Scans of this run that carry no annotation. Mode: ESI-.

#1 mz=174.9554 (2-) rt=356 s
{"MZ": [118.9652,146.9602,174.9556], "RelativeIntensity": [211,1000,94]}

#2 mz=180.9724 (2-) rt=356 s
{"MZ": [92.9188,92.9927,112.9845,136.9826,180.9728], "RelativeIntensity": [45,331,899,1000,223]}

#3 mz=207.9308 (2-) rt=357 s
{"MZ": [57.5530,69.0142,87.9242,103.9190,104.9267,105.9348,106.9429,114.6623,123.9457,145.9298,151.0264,166.0500,179.9362], "RelativeIntensity": [32,33,692,709,91,77,72,33,71,39,80,1000,156]}

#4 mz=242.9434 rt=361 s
{"MZ": [118.9649,146.9602,174.9553], "RelativeIntensity": [45,673,1000]}

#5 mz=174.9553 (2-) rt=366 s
{"MZ": [118.9651,146.9601,174.9554], "RelativeIntensity": [195,1000,103]}

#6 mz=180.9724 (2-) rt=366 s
{"MZ": [83.0240,92.9188,92.9926,112.9845,136.9088,136.9825,152.9162,180.9726], "RelativeIntensity": [48,46,364,971,33,1000,38,212]}

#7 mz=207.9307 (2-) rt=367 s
{"MZ": [50.6100,52.7463,72.7286,87.9241,88.9317,89.2726,103.9190,104.9267,105.9345,106.2583,106.9423,116.4181,123.9451,163.9855,179.9353,203.2958], "RelativeIntensity": [36,38,46,827,75,43,1000,138,53,42,64,53,113,62,229,57]}

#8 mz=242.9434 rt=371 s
{"MZ": [118.9652,146.9601,155.1432,174.9553], "RelativeIntensity": [45,722,51,1000]}

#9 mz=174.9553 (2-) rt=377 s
{"MZ": [118.9651,146.9602,174.9552], "RelativeIntensity": [212,1000,93]}

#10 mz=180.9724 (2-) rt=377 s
{"MZ": [78.9579,83.0239,92.9186,92.9926,112.9844,136.9825,152.9167,180.9733], "RelativeIntensity": [33,38,59,417,999,1000,41,226]}

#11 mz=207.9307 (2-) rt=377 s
{"MZ": [77.9749,87.9241,88.9314,103.9190,104.9271,105.9347,106.9423,118.9428,123.9454,145.9297,179.9358,196.4434,210.9260,213.0938], "RelativeIntensity": [44,890,63,1000,161,53,85,95,129,61,229,52,52,51]}

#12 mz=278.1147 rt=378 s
{"MZ": [107.0365,122.0234,137.0345,152.0455,217.0980,235.1079,278.1144], "RelativeIntensity": [16,9,281,121,30,14,1000]}

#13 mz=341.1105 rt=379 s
{"MZ": [61.9871,92.0168,127.9562,324.0785], "RelativeIntensity": [1000,39,36,36]}

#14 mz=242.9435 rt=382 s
{"MZ": [118.9653,146.9602,155.1435,174.9553], "RelativeIntensity": [57,702,39,1000]}

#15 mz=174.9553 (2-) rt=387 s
{"MZ": [118.9651,146.9601,174.9554], "RelativeIntensity": [201,1000,99]}

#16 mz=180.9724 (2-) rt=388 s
{"MZ": [92.9186,92.9926,112.9844,136.9093,136.9825,152.9167,180.9726], "RelativeIntensity": [43,356,970,40,1000,32,230]}

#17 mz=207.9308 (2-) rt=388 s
{"MZ": [62.2518,84.7846,87.9242,103.9190,104.9270,105.9348,106.7359,118.9423,123.9457,162.9319,163.9856,176.7526,179.9361,219.4884], "RelativeIntensity": [44,49,728,1000,152,104,55,62,110,52,75,65,202,49]}

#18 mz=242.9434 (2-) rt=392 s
{"MZ": [118.9650,146.9603,155.1431,174.9553], "RelativeIntensity": [53,570,36,1000]}

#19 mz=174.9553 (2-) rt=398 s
{"MZ": [118.9651,146.9601,174.9553], "RelativeIntensity": [210,1000,104]}

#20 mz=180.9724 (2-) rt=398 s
{"MZ": [92.9185,92.9925,112.9845,136.9081,136.9826,180.9729], "RelativeIntensity": [34,360,906,35,1000,232]}

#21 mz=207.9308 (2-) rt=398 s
{"MZ": [87.9242,88.9320,89.9282,102.9967,103.9190,104.9268,105.9347,106.5220,107.7761,116.5505,121.2138,123.9448,163.0417,163.9848,167.8739,179.9355,187.5362,191.1445], "RelativeIntensity": [766,71,58,54,1000,126,77,51,49,54,52,99,49,91,53,256,56,61]}

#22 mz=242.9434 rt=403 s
{"MZ": [118.9653,146.9601,155.1433,174.9553], "RelativeIntensity": [57,666,52,1000]}

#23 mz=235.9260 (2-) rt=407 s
{"MZ": [87.9240,88.9318,90.9474,101.9400,102.9476,103.9190,104.9264,105.9347,106.9424,123.9445,145.9302,146.9376,164.9303,182.9404,190.9268], "RelativeIntensity": [456,106,62,57,309,1000,42,55,86,59,67,405,144,37,118]}

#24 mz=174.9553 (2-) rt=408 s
{"MZ": [118.9651,146.9602,174.9554], "RelativeIntensity": [191,1000,98]}

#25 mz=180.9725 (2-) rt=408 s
{"MZ": [92.9185,92.9927,112.9845,136.9826,152.9166,180.9731], "RelativeIntensity": [40,316,906,1000,35,254]}

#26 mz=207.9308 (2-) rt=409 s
{"MZ": [69.1862,71.8287,87.9241,88.9319,103.9191,104.9269,105.9347,106.9426,117.1255,118.9428,123.9455,163.9849,179.9359,200.6295], "RelativeIntensity": [48,43,807,56,1000,126,65,85,45,70,62,47,218,44]}

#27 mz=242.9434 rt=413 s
{"MZ": [118.9651,146.9602,174.9553], "RelativeIntensity": [32,667,1000]}

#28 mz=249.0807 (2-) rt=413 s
{"MZ": [137.0349,165.0914,170.0977,213.1036], "RelativeIntensity": [88,41,76,1000]}

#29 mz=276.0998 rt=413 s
{"MZ": [61.9871,212.0959], "RelativeIntensity": [1000,36]}

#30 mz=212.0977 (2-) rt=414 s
{"MZ": [107.0365,122.0237,137.0346,138.0406,152.0455,153.0518,165.0967,168.0849,169.0912,170.0974,178.0249,194.0854,212.0973], "RelativeIntensity": [21,32,616,47,39,181,23,110,354,102,24,22,1000]}

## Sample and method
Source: Homo sapiens
MS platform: Thermo Q Exactive HF hybrid Orbitrap
Time: infancy
Method: reversed phase C18, negative mode, targeted PRM, derivatized SCFA
Clinical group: peanut allergy
Material: stool
Sample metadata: chromatography: Reversed phase; Acquity BEH C18 (150 x 2mm, 1.7um); treatment: peanut allergy_infant
Data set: Stool short chain fatty acid (SCFA) levels in peanut allergy
Accession: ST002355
